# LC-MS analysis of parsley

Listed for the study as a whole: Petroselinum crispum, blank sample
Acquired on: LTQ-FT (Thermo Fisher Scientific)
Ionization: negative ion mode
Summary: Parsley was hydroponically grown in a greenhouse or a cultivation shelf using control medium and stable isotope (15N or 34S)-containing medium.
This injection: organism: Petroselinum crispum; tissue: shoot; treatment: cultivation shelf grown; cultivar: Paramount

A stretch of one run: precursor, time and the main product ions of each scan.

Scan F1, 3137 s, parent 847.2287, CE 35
mz,intensity
803.261,100

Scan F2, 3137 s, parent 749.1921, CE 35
mz,intensity
706.122,100
688.192,41
575.288,35
590.137,14
576.298,11
731.400,10
561.244,9
588.268,9
589.343,8
299.321,8
594.225,8
608.453,8
704.301,6
728.060,6
732.405,6
714.483,6
562.469,5
701.015,5
599.379,5
593.380,5
587.309,4
689.216,4

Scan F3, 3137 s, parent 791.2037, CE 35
mz,intensity
747.228,100
545.261,3
563.247,2

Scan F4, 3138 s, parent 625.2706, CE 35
mz,intensity
481.306,100
523.323,52
563.467,13
449.467,3

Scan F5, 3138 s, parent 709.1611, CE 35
mz,intensity
690.309,100
691.464,97
664.469,80
545.208,75
546.532,62
547.432,47
649.614,47
665.350,42
639.950,35
674.002,27
666.155,23
611.395,23
570.621,20
515.785,19
563.196,18
623.362,17
564.425,17
676.708,16
533.361,15
497.330,12
446.977,12
565.428,12

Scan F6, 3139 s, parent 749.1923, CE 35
mz,intensity
706.219,100
576.430,40
688.211,29
562.224,13
575.267,13
589.324,11
705.331,11
608.357,9
719.446,9
590.322,9
707.142,8
593.523,8
599.141,8
561.202,7
702.371,7
676.371,7
588.084,6
601.280,6
563.223,6
285.196,5
732.292,5
413.318,5

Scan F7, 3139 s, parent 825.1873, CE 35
mz,intensity
782.258,100
783.236,81
809.408,62
808.169,51
765.396,34
725.598,21
682.822,19
651.366,19
785.154,18
563.389,15
804.331,14
740.465,12
665.470,11
766.416,11
790.498,11
797.360,10
642.469,10
693.319,10
507.251,9
695.212,9
764.439,8
501.438,8

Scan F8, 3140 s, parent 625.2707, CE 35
mz,intensity
481.309,100
523.292,54
563.278,10
449.257,2

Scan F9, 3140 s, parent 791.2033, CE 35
mz,intensity
748.284,100
747.258,40
545.192,7
773.072,6
760.499,3
563.306,3
773.942,3
746.096,3
671.418,3
647.451,2

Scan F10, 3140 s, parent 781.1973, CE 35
mz,intensity
587.259,100
605.306,11
739.242,3

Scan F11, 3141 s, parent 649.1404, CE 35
mz,intensity
473.343,100
313.127,47
631.339,24
607.221,11
605.271,11
589.329,8
630.250,8
455.415,6
472.031,6
355.161,5
588.352,4
587.344,4
298.088,4
297.274,2

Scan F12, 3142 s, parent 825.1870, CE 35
mz,intensity
782.374,100
783.307,54
809.538,37
765.542,36
793.862,17
651.180,15
808.434,15
517.161,14
563.495,14
665.123,12
644.340,11
629.381,10
791.222,10
485.320,10
803.039,10
469.284,9
649.501,8
781.223,8
674.314,8
797.522,7
604.473,7
268.861,7

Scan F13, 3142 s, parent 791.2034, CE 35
mz,intensity
748.375,100
747.414,21
545.311,6
760.300,5
647.378,4
773.526,4
774.400,3
745.998,3
671.065,2
673.388,2
593.280,2

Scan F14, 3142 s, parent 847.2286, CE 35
mz,intensity
803.293,100
804.307,13

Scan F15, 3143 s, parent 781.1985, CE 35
mz,intensity
587.279,100
605.234,10
739.248,3

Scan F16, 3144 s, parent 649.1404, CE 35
mz,intensity
473.462,100
313.130,45
605.259,36
631.446,20
607.247,11
589.254,11
355.111,9
587.378,9
472.726,9
604.431,9
630.318,9
455.408,7
588.253,6
606.444,5
297.119,4
298.188,4
471.212,2
523.237,2
516.385,2
517.363,2

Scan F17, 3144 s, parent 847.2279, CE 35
mz,intensity
803.312,100
804.290,19
829.449,2

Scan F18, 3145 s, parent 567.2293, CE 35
mz,intensity
523.394,100
387.212,79
549.328,75
389.214,70
353.190,50
539.600,47
519.316,44
357.219,35
521.431,32
537.202,28
548.609,27
391.336,22
413.316,21
509.354,21
341.372,20
520.348,18
404.062,18
373.173,15
429.326,15
506.833,14
411.271,14
535.436,12

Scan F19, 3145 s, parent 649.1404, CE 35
mz,intensity
474.401,100
632.252,36
473.347,35
475.415,28
456.405,16
589.500,15
590.386,13
633.390,13
591.269,13
615.417,11
313.068,11
607.336,11
314.198,10
613.469,7
591.888,6
497.413,6
608.110,6
492.477,5
417.117,5
315.349,5
564.453,5
609.437,5

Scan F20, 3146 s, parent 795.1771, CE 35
mz,intensity
751.311,100
750.304,40
618.492,7
718.277,7
617.694,4
776.353,4
761.918,3
762.586,3
728.584,3
777.271,3
763.307,2
703.571,2
748.282,2

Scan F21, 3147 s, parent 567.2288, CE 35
mz,intensity
387.190,100
523.425,98
357.291,59
353.296,49
521.463,45
549.244,38
389.299,28
435.521,28
522.712,21
391.346,21
446.424,20
525.316,18
424.808,17
481.447,16
341.304,15
519.323,15
548.350,15
344.045,13
537.435,13
520.597,12
475.376,12
429.159,11

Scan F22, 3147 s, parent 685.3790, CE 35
mz,intensity
523.431,100
477.395,15
522.594,11
505.485,3
667.485,2

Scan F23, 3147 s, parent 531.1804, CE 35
mz,intensity
253.082,100
271.163,40
401.248,39
227.126,17
330.210,8
270.098,7
277.220,3
295.062,3
225.061,3
399.383,3

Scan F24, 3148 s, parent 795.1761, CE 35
mz,intensity
751.269,100
750.323,14
776.492,4
762.245,3

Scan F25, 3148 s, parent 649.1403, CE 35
mz,intensity
473.339,100
631.329,24
632.392,21
474.547,18
313.098,14
589.424,6
605.396,6
314.254,6
587.454,5
590.241,5
491.396,4
614.376,4
606.367,3
613.406,3
492.374,3
570.403,3
609.586,3
608.170,3
454.267,2
354.972,2
435.459,2

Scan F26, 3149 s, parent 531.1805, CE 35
mz,intensity
253.145,100
401.272,42
271.099,39
227.167,19
270.093,7
330.182,7
225.094,4
277.218,4
209.068,3
399.399,3
295.071,2

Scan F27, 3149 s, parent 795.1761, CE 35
mz,intensity
751.261,100
752.282,72
764.358,12
720.303,9
763.298,9
777.349,8
778.549,5
735.241,5
733.270,4
617.411,4
618.238,4
774.297,3
737.505,3
758.830,3
707.543,3
700.172,2
380.296,2
544.014,2
675.306,2
551.598,2
633.303,2
736.570,2

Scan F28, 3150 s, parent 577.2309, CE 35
mz,intensity
282.127,100
326.091,52
206.017,9
531.290,9
264.068,8
162.021,5
533.319,4
188.186,4
240.160,4
239.025,3
515.373,3
559.275,3

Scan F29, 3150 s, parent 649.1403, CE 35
mz,intensity
473.394,100
631.444,38
632.315,25
474.327,24
313.144,21
589.362,17
314.048,14
606.346,8
605.494,8
587.456,8
590.335,8
452.377,7
491.189,6
613.486,6
588.439,5
608.104,5
298.244,5
518.622,4
607.283,4
516.316,4
577.440,4
492.554,3

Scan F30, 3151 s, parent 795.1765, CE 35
mz,intensity
752.384,100
751.378,96
763.513,15
778.376,10
764.185,8
720.391,7
742.636,5
777.377,5
735.466,5
734.526,4
586.162,4
619.385,3
563.266,3
767.145,3
649.553,3
747.343,3
709.664,3
551.129,3
650.966,3
733.436,3
648.609,3
599.314,3

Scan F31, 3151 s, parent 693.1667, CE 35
mz,intensity
660.530,100
517.442,85
659.907,46
675.417,34
661.448,34
616.363,29
674.321,26
649.251,21
617.476,14
631.153,12
453.367,12
547.267,11
642.424,8
618.486,7
619.550,6
499.520,5
615.442,5
596.611,5
647.300,5
516.451,5
663.244,4
337.218,4

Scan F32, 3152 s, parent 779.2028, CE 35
mz,intensity
735.131,100
691.211,79
717.229,22
617.268,9
635.363,8
677.185,3
761.232,3

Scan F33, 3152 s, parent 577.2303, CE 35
mz,intensity
282.205,100
326.211,45
264.012,8
240.000,8
205.935,7
162.093,5
214.071,4
533.327,3
559.293,3
415.247,3
299.367,3
413.395,2
535.503,2
558.184,2
457.263,2

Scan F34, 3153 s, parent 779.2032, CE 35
mz,intensity
691.189,100
735.075,97
717.105,29
635.325,10
617.284,10

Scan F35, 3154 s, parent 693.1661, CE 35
mz,intensity
517.465,100
660.305,98
675.443,28
661.438,25
648.843,14
674.382,13
631.442,12
649.527,12
607.303,11
619.248,11
453.440,9
617.372,9
547.312,8
616.444,8
615.739,6
599.095,5
355.396,5
591.447,5
602.549,5
637.378,4
549.502,4
575.488,4

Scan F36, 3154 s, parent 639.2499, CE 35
mz,intensity
463.182,100
477.238,25
301.164,23
315.210,11
299.990,7
323.185,3

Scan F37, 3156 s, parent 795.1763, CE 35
mz,intensity
753.254,100
752.261,46
778.182,18
720.268,14
751.191,12
764.367,11
620.416,10
621.430,7
655.092,6
713.618,6
721.384,6
779.065,5
761.077,5
708.399,5
650.103,5
733.121,5
671.816,4
765.300,4
617.389,4
563.460,4
774.170,4
734.217,4

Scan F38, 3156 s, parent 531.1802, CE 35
mz,intensity
253.067,100
254.064,97
402.265,60
271.101,54
272.168,41
401.160,34
227.160,21
228.091,15
330.094,8
331.100,8
270.232,7
224.984,6
210.007,4
277.270,4
225.998,3
385.166,3
208.927,3

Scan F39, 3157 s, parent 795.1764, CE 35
mz,intensity
753.309,100
752.512,93
720.248,28
778.373,25
751.737,19
764.511,9
734.490,9
709.643,9
586.309,8
779.563,8
676.540,7
691.700,7
630.805,6
721.530,6
665.591,6
620.619,6
774.357,6
563.521,5
675.443,5
555.663,4
605.562,4
268.869,4

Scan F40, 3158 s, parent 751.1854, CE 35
mz,intensity
587.241,100
605.223,11

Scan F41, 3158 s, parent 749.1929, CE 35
mz,intensity
705.210,100
299.160,80
575.305,66
593.251,43
284.093,31
687.191,26
561.155,26
579.302,14
449.185,11
588.359,9
703.236,9
731.232,9
587.351,8
717.322,8
730.414,8
706.498,7
702.580,6
607.335,6
629.432,5
605.349,5
661.281,5
701.387,5

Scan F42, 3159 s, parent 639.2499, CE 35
mz,intensity
464.217,100
463.197,82
301.151,36
478.180,29
622.545,26
596.327,22
617.615,21
621.456,19
300.228,14
587.282,13
324.316,12
537.409,11
302.109,11
552.543,9
577.437,8
465.894,8
477.260,6
595.354,5
316.188,5
445.147,5
454.977,5
482.976,4

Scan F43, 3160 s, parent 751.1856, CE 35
mz,intensity
587.239,100
605.239,11

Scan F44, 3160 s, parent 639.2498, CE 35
mz,intensity
464.239,100
463.097,53
301.181,28
478.315,21
315.104,19
596.470,16
622.449,13
612.265,11
477.195,11
517.425,7
302.157,6
429.300,6
493.514,6
457.298,5
325.171,5
538.422,5
516.592,5
577.272,5
323.068,5
316.219,4
594.275,4
587.270,4

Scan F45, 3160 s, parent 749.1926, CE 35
mz,intensity
299.163,100
575.233,58
593.242,50
705.045,49
284.045,33
561.311,33
703.143,12
449.302,11
473.106,10
687.274,9
579.179,8
588.320,7
605.448,6
731.333,6
587.642,6
341.137,6
441.147,5
589.321,5
285.000,5
607.355,5
730.341,4
707.369,4

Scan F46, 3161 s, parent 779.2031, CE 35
mz,intensity
737.304,100
587.304,68
739.200,30
693.228,19
736.262,9
721.212,9
692.236,5
605.224,5
719.196,3
545.327,3
618.983,3
637.314,2

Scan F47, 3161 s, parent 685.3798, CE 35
mz,intensity
523.479,100
522.573,13
477.371,12
505.435,4
667.419,4

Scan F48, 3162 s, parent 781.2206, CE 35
mz,intensity
737.212,100
587.263,85
739.216,42
693.336,23
721.250,10
735.998,8
719.193,5
545.170,5
692.227,5
605.264,4
637.381,3
762.709,3
619.315,2

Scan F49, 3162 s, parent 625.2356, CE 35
mz,intensity
481.305,100
523.337,60
449.388,17
563.355,14
607.361,10
479.252,7
269.177,6
537.270,5
581.394,4
259.042,3
287.046,3
597.306,3
610.237,2
299.215,2
594.676,2

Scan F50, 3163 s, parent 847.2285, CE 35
mz,intensity
804.252,100
805.273,21
831.470,3
545.194,2

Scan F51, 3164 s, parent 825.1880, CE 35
mz,intensity
781.343,100
807.226,58
545.267,58
601.994,35
681.461,27
809.073,27
792.433,24
803.123,23
780.286,22
563.318,19
771.771,18
662.514,18
648.461,14
789.619,13
765.383,13
517.085,12
504.371,12
762.384,12
793.509,11
773.131,11
503.355,10
588.215,10

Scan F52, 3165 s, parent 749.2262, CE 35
mz,intensity
299.124,100
593.236,52
284.133,40
575.335,38
705.204,24
561.197,18
449.252,8
579.255,7
441.163,7
473.110,5
588.259,4
731.404,4
687.328,4
285.149,3
341.247,3
703.160,2
523.246,2
706.359,2

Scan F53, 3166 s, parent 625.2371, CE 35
mz,intensity
481.376,100
523.384,48
563.379,13
449.474,8
607.377,4
269.184,3
479.259,2
565.453,2
448.845,2
581.261,2

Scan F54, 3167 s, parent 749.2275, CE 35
mz,intensity
299.111,100
593.283,56
284.044,37
575.312,35
561.282,18
705.143,12
449.236,9
579.363,8
441.155,5
473.198,4
341.249,4
731.230,2
284.931,2

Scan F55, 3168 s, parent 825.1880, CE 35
mz,intensity
792.308,100
781.317,79
545.225,49
806.367,41
780.429,38
564.360,28
563.287,21
807.421,18
649.745,18
701.666,15
745.277,11
663.526,11
804.718,10
603.381,10
488.473,10
570.255,9
802.903,9
537.208,9
719.370,9
791.282,8
750.300,8
678.247,8

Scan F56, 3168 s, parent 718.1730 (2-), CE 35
mz,intensity
674.188,100
696.034,20
699.302,13
269.097,8
563.224,8
700.484,8
615.364,8
545.217,7
629.383,5
597.382,5
656.727,4
613.500,3
580.538,3
537.453,3
579.508,3
502.189,3
479.233,3
587.526,2
655.576,2
270.282,2

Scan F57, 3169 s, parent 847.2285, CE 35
mz,intensity
803.294,100

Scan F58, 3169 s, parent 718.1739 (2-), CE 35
mz,intensity
674.185,100
573.405,14
699.296,9
696.150,8
564.018,5
545.179,4
700.431,4
563.273,4
579.596,4
546.145,4
630.575,3
269.141,3
631.736,3
685.535,3
674.788,2
639.508,2
672.700,2
675.459,2
686.945,2
588.503,2
655.414,2
538.137,2

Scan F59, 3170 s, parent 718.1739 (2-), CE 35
mz,intensity
674.366,100
696.273,22
545.205,4

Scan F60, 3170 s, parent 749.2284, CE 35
mz,intensity
299.063,100
593.195,50
284.056,42
300.087,32
575.263,31
594.241,26
576.307,20
561.223,20
285.096,15
449.232,12
562.224,8
579.277,6
473.151,6
450.281,6
441.193,5
442.227,4
474.020,4
341.282,3
580.297,3
706.213,3
705.377,3
731.339,3

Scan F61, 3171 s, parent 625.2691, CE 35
mz,intensity
481.306,100
523.322,55
563.407,12
449.495,6

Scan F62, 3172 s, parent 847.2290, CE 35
mz,intensity
803.429,100
802.727,18

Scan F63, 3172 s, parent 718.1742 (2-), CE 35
mz,intensity
674.367,100
696.134,20
545.294,7
269.118,2
